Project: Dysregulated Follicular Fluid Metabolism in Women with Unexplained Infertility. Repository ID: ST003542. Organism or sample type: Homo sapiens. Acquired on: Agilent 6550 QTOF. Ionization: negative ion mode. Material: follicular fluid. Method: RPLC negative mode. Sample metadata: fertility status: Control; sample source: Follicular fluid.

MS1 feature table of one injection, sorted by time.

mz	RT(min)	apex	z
288.870	18.50	4.1e2	-
135.893	18.50	3.8e2	-
192.881	18.52	8.9e2	-
279.225	18.52	4.2e2	-
196.981	18.52	4.0e2	-
348.880	18.54	6.9e2	-
259.809	18.58	2.4e3	-
178.973	18.58	8.7e2	-
281.239	18.58	5.1e2	-
260.779	18.62	7.9e2	-
171.015	18.62	4.8e2	-
209.828	18.62	4.8e2	-
200.915	18.63	9.0e2	-
228.841	18.63	8.0e2	-
222.838	18.63	7.2e2	-
190.884	18.63	4.5e2	-
266.788	18.65	7.6e2	-
250.894	18.65	5.9e2	-
160.910	18.67	1.0e3	-
194.919	18.67	9.6e2	-
212.886	18.67	7.9e2	-
258.758	18.67	7.4e2	-
315.827	18.67	6.1e2	-
154.987	18.67	5.4e2	-
120.933	18.67	4.6e2	-
154.952	18.68	1.3e3	-
204.819	18.68	6.3e2	-
263.842	18.68	5.8e2	-
130.963	18.68	4.6e2	-
258.995	18.68	4.4e2	-
256.761	18.70	1.0e3	-
272.897	18.70	7.6e2	-
186.866	18.70	7.5e2	-
223.834	18.72	1.4e3	-
264.775	18.72	8.9e2	-
254.763	18.72	6.2e2	-
235.927	18.72	5.8e2	-
140.952	18.72	5.6e2	-
258.916	18.72	5.4e2	-
198.948	18.73	1.4e3	-
262.777	18.76	1.2e3	-
187.868	18.76	4.7e2	-
121.025	18.76	4.1e2	-
194.981	18.76	3.6e2	-
194.922	18.78	1.2e3	-
176.906	18.78	9.8e2	-
202.913	18.78	7.0e2	-
112.901	18.78	6.9e2	-
148.945	18.78	4.3e2	-
288.866	18.78	3.9e2	-
276.987	18.78	3.3e2	-
218.921	18.81	9.0e2	-
115.916	18.81	7.1e2	-
312.876	18.81	5.5e2	-
248.919	18.81	3.7e2	-
230.981	18.83	6.5e2	-
126.899	18.83	5.7e2	-
174.994	18.83	3.1e2	-
159.848	18.85	6.2e2	-
130.921	18.85	5.3e2	-
229.867	18.85	3.8e2	-
196.939	18.85	3.6e2	-
238.889	18.85	3.5e2	-
151.915	18.85	3.4e2	-
138.961	18.85	3.0e2	-
176.911	18.86	9.0e2	-
268.791	18.86	7.3e2	-
170.828	18.86	6.9e2	-
212.851	18.86	5.6e2	-
256.813	18.86	4.5e2	-
264.986	18.86	3.7e2	-
145.879	18.86	3.5e2	-
171.826	18.86	2.4e2	-
154.947	18.88	1.2e3	-
186.868	18.88	7.8e2	-
228.838	18.88	6.8e2	-
315.823	18.88	4.3e2	-
253.820	18.90	6.4e2	-
216.983	18.90	4.6e2	-
185.870	18.91	7.7e2	-
263.844	18.91	6.3e2	-
214.850	18.91	4.2e2	-
174.950	18.93	2.1e3	-
314.870	18.93	3.4e2	-
176.835	18.96	1.0e3	-
170.828	18.96	7.6e2	-
256.816	18.96	7.3e2	-
150.878	18.96	6.4e2	-
260.921	18.96	4.9e2	-
168.985	18.96	4.6e2	-
276.983	18.96	3.4e2	-
181.833	18.96	3.2e2	-
288.869	18.96	2.8e2	-
208.929	18.98	1.0e3	-
252.936	18.98	7.4e2	-
270.791	18.98	6.6e2	-
222.841	18.98	6.0e2	-
286.871	18.98	5.0e2	-
226.989	18.98	3.8e2	-
158.975	18.98	3.7e2	-
220.978	19.01	6.6e2	-
202.823	19.01	6.2e2	-
236.927	19.01	6.0e2	-
216.916	19.01	5.9e2	-
296.943	19.01	5.0e2	-
178.985	19.01	4.1e2	-
322.734	19.01	3.9e2	-
206.863	19.01	3.3e2	-
141.883	19.02	1.5e3	-
127.866	19.02	4.9e2	-
187.865	19.02	4.3e2	-
137.021	19.02	3.4e2	-
314.716	19.02	2.8e2	-
220.841	19.04	9.7e2	-
186.864	19.04	6.0e2	-
186.993	19.04	5.0e2	-
194.984	19.04	4.3e2	-
278.935	19.04	3.5e2	-
144.988	19.04	3.4e2	-
198.947	19.06	1.3e3	-
232.923	19.06	9.5e2	-
220.981	19.06	4.2e2	-
154.952	19.07	1.1e3	-
159.843	19.07	6.7e2	-
140.910	19.07	6.2e2	-
256.951	19.07	4.1e2	-
284.262	19.07	3.9e2	-
170.875	19.09	6.9e2	-
266.789	19.09	6.4e2	-
218.979	19.09	5.0e2	-
413.641	19.09	3.7e2	-
406.893	19.11	9.0e2	-
272.899	19.11	8.4e2	-
208.897	19.11	7.4e2	-
265.842	19.11	6.0e2	-
126.877	19.11	2.8e2	-
131.885	19.13	9.3e2	-
236.923	19.13	5.4e2	-
250.895	19.13	4.7e2	-
228.842	19.13	4.2e2	-
260.777	19.16	6.8e2	-
210.941	19.16	5.9e2	-
236.851	19.16	2.9e2	-
143.882	19.17	1.4e3	-
204.819	19.17	5.0e2	-
314.871	19.17	4.3e2	-
258.758	19.20	7.0e2	-
315.823	19.20	4.4e2	-
312.874	19.20	4.1e2	-
229.868	19.20	4.0e2	-
108.986	19.20	3.7e2	-
222.918	19.22	8.8e2	-
264.774	19.22	8.4e2	-
228.955	19.22	6.2e2	-
148.944	19.22	4.4e2	-
135.891	19.22	4.3e2	-
232.927	19.24	1.1e3	-
176.912	19.24	9.5e2	-
170.880	19.24	7.7e2	-
180.852	19.24	4.3e2	-
150.976	19.24	3.2e2	-
210.893	19.25	1.1e3	-
162.993	19.25	5.3e2	-
261.806	19.25	4.6e2	-
182.982	19.25	3.9e2	-
186.869	19.27	7.6e2	-
332.910	19.27	6.3e2	-
220.978	19.27	5.8e2	-
171.015	19.27	3.8e2	-
200.913	19.31	8.9e2	-
258.914	19.31	7.5e2	-
165.832	19.31	6.0e2	-
121.024	19.31	4.5e2	-
130.963	19.31	4.5e2	-
214.989	19.31	3.4e2	-
214.921	19.32	5.2e2	-
260.923	19.32	4.7e2	-
128.993	19.32	2.8e2	-
132.881	19.35	2.3e3	-
192.982	19.35	7.3e2	-
218.982	19.35	6.0e2	-
168.986	19.35	5.8e2	-
177.836	19.35	5.5e2	-
207.827	19.37	1.1e3	-
176.910	19.37	9.3e2	-
110.902	19.37	7.5e2	-
288.868	19.37	4.3e2	-
224.992	19.37	3.4e2	-
181.833	19.37	3.3e2	-
296.944	19.42	4.8e2	-
254.760	19.42	3.8e2	-
283.257	19.44	1.1e3	-
222.838	19.44	8.1e2	-
162.997	19.44	4.3e2	-
151.915	19.44	3.3e2	-
230.982	19.45	6.9e2	-
170.982	19.45	6.0e2	-
281.242	19.45	5.7e2	-
155.906	19.45	4.6e2	-
124.887	19.45	3.6e2	-
254.932	19.47	1.4e3	-
176.834	19.47	1.2e3	-
242.979	19.47	9.0e2	-
187.867	19.51	4.6e2	-
310.907	19.51	4.1e2	-
196.979	19.51	3.5e2	-
141.865	19.52	7.2e2	-
186.866	19.52	7.1e2	-
190.886	19.52	4.4e2	-
254.763	19.52	4.4e2	-
202.990	19.52	3.7e2	-
235.924	19.52	3.3e2	-
166.989	19.52	3.3e2	-
212.887	19.55	8.1e2	-
192.882	19.55	5.7e2	-
114.928	19.55	3.8e2	-
148.944	19.55	3.7e2	-
144.986	19.55	2.8e2	-
322.731	19.55	2.5e2	-
176.907	19.57	5.8e2	-
270.791	19.57	5.3e2	-
256.813	19.57	4.5e2	-
194.982	19.57	3.8e2	-
236.986	19.57	3.7e2	-
181.829	19.57	3.4e2	-
154.944	19.60	1.1e3	-
317.822	19.60	5.1e2	-
252.892	19.60	4.7e2	-
210.943	19.62	6.1e2	-
348.876	19.62	5.2e2	-
146.982	19.62	3.8e2	-
144.937	19.62	3.7e2	-
142.989	19.62	3.7e2	-
388.870	19.62	3.1e2	-
152.879	19.64	8.3e2	-
177.839	19.64	7.7e2	-
186.992	19.64	4.9e2	-
230.834	19.64	3.8e2	-
268.980	19.64	3.4e2	-
220.841	19.65	1.2e3	-
178.951	19.65	7.1e2	-
180.836	19.65	6.4e2	-
260.780	19.65	5.2e2	-
253.818	19.65	5.1e2	-
276.984	19.65	3.5e2	-
154.954	19.67	1.2e3	-
258.813	19.67	6.2e2	-
254.980	19.67	5.6e2	-
204.952	19.67	5.5e2	-
140.948	19.67	5.4e2	-
263.844	19.67	5.1e2	-
126.997	19.67	3.8e2	-
232.928	19.69	8.6e2	-
210.933	19.69	6.3e2	-
228.954	19.69	6.2e2	-
209.828	19.69	4.9e2	-
308.988	19.69	3.6e2	-
121.025	19.69	3.1e2	-
176.958	19.69	3.1e2	-
170.983	19.70	4.6e2	-
262.989	19.70	4.3e2	-
136.862	19.72	6.0e2	-
118.023	19.72	5.8e2	-
148.946	19.72	4.7e2	-
206.819	19.72	4.2e2	-
124.886	19.72	4.0e2	-
208.898	19.75	1.1e3	-
210.839	19.75	5.1e2	-
281.241	19.75	4.9e2	-
159.844	19.77	9.2e2	-
232.922	19.77	7.8e2	-
176.913	19.77	7.7e2	-
184.944	19.80	1.8e3	-
268.793	19.80	8.6e2	-
166.920	19.80	7.5e2	-
159.855	19.80	5.4e2	-
222.918	19.80	5.0e2	-
132.881	19.82	2.2e3	-
127.866	19.82	4.9e2	-
135.892	19.82	4.6e2	-
202.912	19.82	4.1e2	-
196.981	19.82	4.0e2	-
200.959	19.82	4.0e2	-
180.833	19.83	4.5e2	-
162.907	19.83	4.0e2	-
235.925	19.83	3.5e2	-
141.865	19.85	6.8e2	-
260.780	19.85	6.5e2	-
210.943	19.85	5.4e2	-
228.952	19.85	4.6e2	-
158.916	19.87	7.8e2	-
160.910	19.87	7.4e2	-
115.916	19.87	6.2e2	-
356.911	19.87	3.7e2	-
232.978	19.87	3.3e2	-
348.881	19.88	6.2e2	-
242.981	19.88	6.1e2	-
194.982	19.88	4.3e2	-
278.933	19.88	4.0e2	-
252.893	19.88	3.8e2	-
298.899	19.88	3.0e2	-
250.896	19.90	6.3e2	-
170.878	19.90	5.2e2	-
182.949	19.92	1.1e3	-
152.974	19.92	9.4e2	-
178.973	19.92	7.3e2	-
190.887	19.92	5.2e2	-
192.881	19.92	5.1e2	-
130.921	19.92	4.2e2	-
128.992	19.92	3.7e2	-
179.837	19.95	7.6e2	-
216.984	19.95	5.7e2	-
222.836	19.95	5.4e2	-
331.914	19.95	4.8e2	-
155.907	19.95	3.4e2	-
154.945	19.96	1.4e3	-
296.902	19.96	6.2e2	-
148.946	19.96	4.7e2	-
236.923	19.96	4.4e2	-
180.983	20.00	9.7e2	-
317.823	20.00	3.4e2	-
298.990	20.00	3.3e2	-
200.914	20.01	8.2e2	-
256.814	20.01	6.1e2	-
270.855	20.01	6.0e2	-
256.759	20.01	5.3e2	-
218.982	20.03	5.8e2	-
142.988	20.03	4.9e2	-
168.943	20.05	8.2e2	-
266.790	20.05	5.3e2	-
250.892	20.05	4.6e2	-
198.996	20.05	4.2e2	-
132.864	20.06	1.6e3	-
157.858	20.06	1.1e3	-
258.913	20.06	8.6e2	-
204.821	20.06	5.1e2	-
228.952	20.06	5.1e2	-
261.807	20.06	4.4e2	-
254.765	20.06	4.0e2	-
179.833	20.10	5.6e2	-
236.989	20.10	4.7e2	-
308.987	20.10	4.3e2	-
186.994	20.10	3.7e2	-
154.924	20.13	8.6e2	-
263.843	20.13	5.1e2	-
214.921	20.13	4.0e2	-
296.941	20.13	3.9e2	-
154.954	20.15	9.1e2	-
270.788	20.15	4.2e2	-
126.999	20.15	3.1e2	-
198.948	20.17	1.7e3	-
254.933	20.17	1.0e3	-
288.989	20.17	3.5e2	-
217.844	20.20	7.4e2	-
171.015	20.20	4.1e2	-
222.840	20.22	7.0e2	-
176.908	20.22	4.7e2	-
144.941	20.22	4.4e2	-
181.893	20.22	4.3e2	-
166.989	20.22	4.0e2	-
331.907	20.22	3.6e2	-
202.914	20.22	3.1e2	-
209.829	20.23	5.1e2	-
124.887	20.23	4.7e2	-
284.993	20.23	3.4e2	-
210.838	20.23	3.4e2	-
279.226	20.25	2.8e2	-
168.941	20.27	8.1e2	-
180.835	20.27	6.6e2	-
246.992	20.27	3.9e2	-
300.987	20.27	3.9e2	-
154.943	20.28	1.2e3	-
216.917	20.28	3.9e2	-
315.826	20.31	6.4e2	-
118.923	20.31	3.2e2	-
121.025	20.33	4.6e2	-
170.828	20.35	8.1e2	-
204.984	20.35	7.9e2	-
331.913	20.35	5.7e2	-
296.900	20.35	5.1e2	-
120.933	20.35	4.4e2	-
218.922	20.36	6.9e2	-
256.762	20.36	6.3e2	-
181.834	20.36	5.2e2	-
312.905	20.36	5.1e2	-
258.810	20.36	4.1e2	-
129.885	20.36	4.0e2	-
320.733	20.36	2.3e2	-
122.888	20.40	7.4e2	-
263.846	20.40	5.6e2	-
262.777	20.41	9.4e2	-
141.866	20.41	7.8e2	-
190.884	20.41	4.1e2	-
256.946	20.41	3.9e2	-
257.919	20.41	3.5e2	-
254.981	20.43	5.6e2	-
170.983	20.43	5.1e2	-
310.907	20.43	3.4e2	-
223.833	20.45	1.2e3	-
406.892	20.45	9.3e2	-
